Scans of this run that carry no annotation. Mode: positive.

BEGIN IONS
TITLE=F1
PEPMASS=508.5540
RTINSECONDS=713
256.2648 100
END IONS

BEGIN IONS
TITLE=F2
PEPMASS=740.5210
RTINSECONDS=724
95.0857 3
97.1008 3
120.9669 3
121.1029 2
135.1173 5
163.1470 2
164.0082 8
247.2413 2
265.2520 11
266.2513 2
308.2963 6
339.2884 5
577.5209 6
578.5250 3
599.5038 10
600.4985 4
603.4348 3
603.5345 100
604.5366 28
697.4755 5
698.4780 2
740.5188 7
END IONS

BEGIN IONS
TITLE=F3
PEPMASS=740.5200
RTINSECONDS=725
95.0879 2
109.1022 3
120.9654 6
121.1005 2
135.1163 3
149.1357 2
164.0082 11
247.2395 1
265.2540 10
308.2934 5
339.2895 5
441.2424 1
577.5156 6
578.5192 4
599.5032 7
600.5072 5
601.5130 2
603.5345 100
604.5369 28
697.4810 6
698.4780 3
740.5197 7
END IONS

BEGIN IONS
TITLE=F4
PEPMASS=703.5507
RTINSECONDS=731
321.2400 12
322.2425 5
411.3481 4
447.3080 7
615.4898 7
701.5195 7
703.5506 100
END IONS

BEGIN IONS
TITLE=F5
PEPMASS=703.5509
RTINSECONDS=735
293.2079 8
321.2419 8
383.3169 8
615.4924 5
616.4913 5
703.5472 100
END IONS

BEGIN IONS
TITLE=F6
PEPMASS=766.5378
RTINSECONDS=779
86.0966 5
120.9676 30
164.0075 80
182.0173 6
184.0736 73
185.0766 29
186.0764 23
265.2509 10
339.2854 13
441.2333 7
603.5344 34
604.5380 17
622.4892 11
625.5181 100
626.5231 51
627.5276 11
723.4935 30
724.5043 21
725.5084 6
763.5185 14
763.6003 10
766.5323 52
END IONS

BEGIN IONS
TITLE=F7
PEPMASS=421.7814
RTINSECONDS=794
86.0976 30
125.0006 61
163.0162 86
174.9928 15
181.0273 16
181.0514 15
184.0732 76
185.0109 15
187.0056 14
189.0068 24
256.0050 17
321.2083 16
331.2150 26
335.1671 30
337.1770 16
339.2212 100
340.2271 17
353.1823 26
354.1970 24
355.1938 63
356.1932 15
357.2317 40
END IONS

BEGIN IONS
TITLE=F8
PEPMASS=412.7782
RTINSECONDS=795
86.0967 6
125.0001 9
154.9422 4
162.9447 3
163.0155 15
172.9523 3
180.9564 4
181.0251 4
184.0732 6
198.9669 6
216.9782 5
228.9776 2
258.0420 3
321.2113 16
322.2145 3
339.2209 100
340.2244 19
341.2300 3
357.2315 45
358.2343 8
371.2643 4
371.7671 4
END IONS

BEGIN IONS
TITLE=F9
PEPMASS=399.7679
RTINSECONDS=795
86.0973 10
125.0000 18
136.9311 10
154.9424 17
163.0183 16
172.9532 10
184.0728 47
190.9627 10
213.9566 13
214.9399 8
226.9410 13
228.9779 15
256.0046 25
264.2698 11
313.2054 8
321.2117 15
331.2166 29
337.2051 20
339.2218 100
340.2247 19
357.2315 39
358.2376 12
END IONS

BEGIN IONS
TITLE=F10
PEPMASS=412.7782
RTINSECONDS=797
86.0973 7
124.9988 9
163.0163 14
172.9520 3
180.9587 5
181.0257 4
184.0728 7
198.9683 5
216.9785 5
228.9774 3
258.0422 3
321.2096 15
322.2140 5
337.2079 3
339.2213 100
340.2245 16
341.2270 4
343.2159 3
357.2315 43
358.2369 8
362.2589 3
371.2674 4
END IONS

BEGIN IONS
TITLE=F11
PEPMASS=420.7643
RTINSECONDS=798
86.0973 14
125.0021 12
163.0163 30
181.0285 10
184.0728 11
213.9570 6
214.9426 6
240.0978 6
255.0685 6
256.0056 13
257.0845 6
333.1514 19
335.1667 38
336.1724 7
337.1824 18
338.1898 6
339.2217 15
351.1624 6
353.1778 31
355.1938 100
356.1960 20
357.2084 6
END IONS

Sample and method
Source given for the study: food metagenome
Instrument: maXis
Preparation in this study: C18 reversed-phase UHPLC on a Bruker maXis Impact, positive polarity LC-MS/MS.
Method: maXis Impact C18 RP-UHPLC positive mode
Material: chocolate cake
Rerun: yes
Setting: food
Study: GFOP CMI workshop test data
